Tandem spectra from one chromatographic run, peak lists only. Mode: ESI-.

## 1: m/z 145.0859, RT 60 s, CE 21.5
m=59.0122 h=33; m=83.0486 h=34; m=99.0800 h=587; m=99.9242 h=41; m=100.9322 h=344
m=101.0593 h=47; m=101.9323 h=48; m=115.0030 h=13; m=115.0752 h=30; m=115.9193 h=833
m=116.9194 h=88; m=116.9273 h=38; m=127.0754 h=23; m=145.0858 h=999

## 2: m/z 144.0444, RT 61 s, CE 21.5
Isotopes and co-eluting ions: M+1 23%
m=59.0123 h=6; m=70.8850 h=24; m=83.0488 h=8; m=99.0801 h=101; m=100.9322 h=140
m=101.0595 h=9; m=115.9193 h=340; m=116.9271 h=12; m=144.0443 h=999

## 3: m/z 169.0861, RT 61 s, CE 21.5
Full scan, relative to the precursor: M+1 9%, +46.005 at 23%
m=71.0487 h=52; m=83.0488 h=20; m=97.0646 h=26; m=101.0593 h=13; m=123.0801 h=24
m=125.0595 h=11; m=125.0958 h=999; m=126.0991 h=24; m=141.0908 h=11; m=169.0860 h=332

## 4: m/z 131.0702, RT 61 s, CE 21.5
m=57.0331 h=38; m=59.0123 h=39; m=59.0487 h=21; m=85.0644 h=365; m=87.0437 h=68
m=99.9243 h=154; m=100.9323 h=119; m=101.0594 h=31; m=103.0750 h=20; m=113.0592 h=24
m=113.9248 h=122; m=115.9193 h=370; m=129.0544 h=21; m=131.0700 h=999

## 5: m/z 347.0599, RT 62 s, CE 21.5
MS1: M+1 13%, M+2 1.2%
m=68.9942 h=67; m=71.0452 h=15; m=112.9842 h=999; m=129.0547 h=12; m=173.0810 h=21

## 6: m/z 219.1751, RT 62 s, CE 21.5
m=57.0331 h=48; m=70.0440 h=22; m=71.0123 h=18; m=73.0281 h=17; m=83.0125 h=15
m=85.0280 h=54; m=99.0073 h=131; m=111.0073 h=56; m=112.9869 h=20; m=129.0180 h=228
m=142.9975 h=12; m=173.0082 h=57; m=173.1176 h=13; m=219.1750 h=999

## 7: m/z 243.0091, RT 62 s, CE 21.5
m=59.0123 h=672; m=99.0071 h=323; m=129.0180 h=999; m=129.0544 h=387; m=129.0906 h=410
m=173.0080 h=416; m=174.9549 h=488; m=183.1010 h=323; m=191.0188 h=416; m=199.1329 h=365
m=201.0760 h=460; m=205.0346 h=469; m=225.1127 h=950; m=225.1491 h=427

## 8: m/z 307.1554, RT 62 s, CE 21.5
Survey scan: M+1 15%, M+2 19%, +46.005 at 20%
m=112.9844 h=223; m=121.0287 h=50; m=159.1378 h=107; m=197.1177 h=98; m=219.1750 h=981
m=220.1464 h=455; m=223.1331 h=47; m=235.1338 h=100; m=235.1700 h=464; m=236.1043 h=68
m=263.1653 h=191; m=263.1989 h=45; m=289.1807 h=538; m=307.1567 h=999

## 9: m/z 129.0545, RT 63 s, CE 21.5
m=57.0330 h=131; m=67.0174 h=214; m=85.0280 h=175; m=101.0594 h=137; m=129.0545 h=999

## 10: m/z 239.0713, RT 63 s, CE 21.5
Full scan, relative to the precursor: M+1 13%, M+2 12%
m=83.0122 h=14; m=93.0331 h=272; m=117.0335 h=9; m=139.0750 h=8; m=151.1116 h=31
m=167.1066 h=17; m=195.1018 h=8; m=195.1383 h=139; m=207.0279 h=7; m=211.0966 h=9
m=211.1710 h=10; m=221.1172 h=8; m=223.0275 h=20; m=239.0710 h=999

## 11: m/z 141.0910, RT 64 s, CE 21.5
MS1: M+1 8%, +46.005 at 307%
m=70.8858 h=40; m=70.8901 h=17; m=99.0801 h=51; m=141.0909 h=999

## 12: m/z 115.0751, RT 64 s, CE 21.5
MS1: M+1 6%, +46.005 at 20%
m=65.0531 h=18; m=68.9941 h=136; m=71.0487 h=89; m=97.9296 h=52; m=99.0437 h=186
m=99.9244 h=999; m=115.0751 h=767

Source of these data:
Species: Solanum lycopersicum
Instrument: Thermo Q Exactive Plus Orbitrap
Study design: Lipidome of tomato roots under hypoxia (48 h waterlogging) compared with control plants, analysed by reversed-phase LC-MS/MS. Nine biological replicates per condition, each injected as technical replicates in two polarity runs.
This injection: material: roots; strain: Moneymaker; treatment: hypoxia (48 h waterlogging); method: C30 reversed phase, negative mode; extract: isopropanol/chloroform/methanol lipid extraction
Title: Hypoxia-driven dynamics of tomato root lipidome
